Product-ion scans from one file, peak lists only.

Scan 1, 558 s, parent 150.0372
strong (>30%): 120.0445
medium (5-30%): 124.0217 117.0573 110.0601 109.0108 105.0336 92.0496 59.0493
weak (<5%): 134.0599 134.0061 107.0494 65.0387
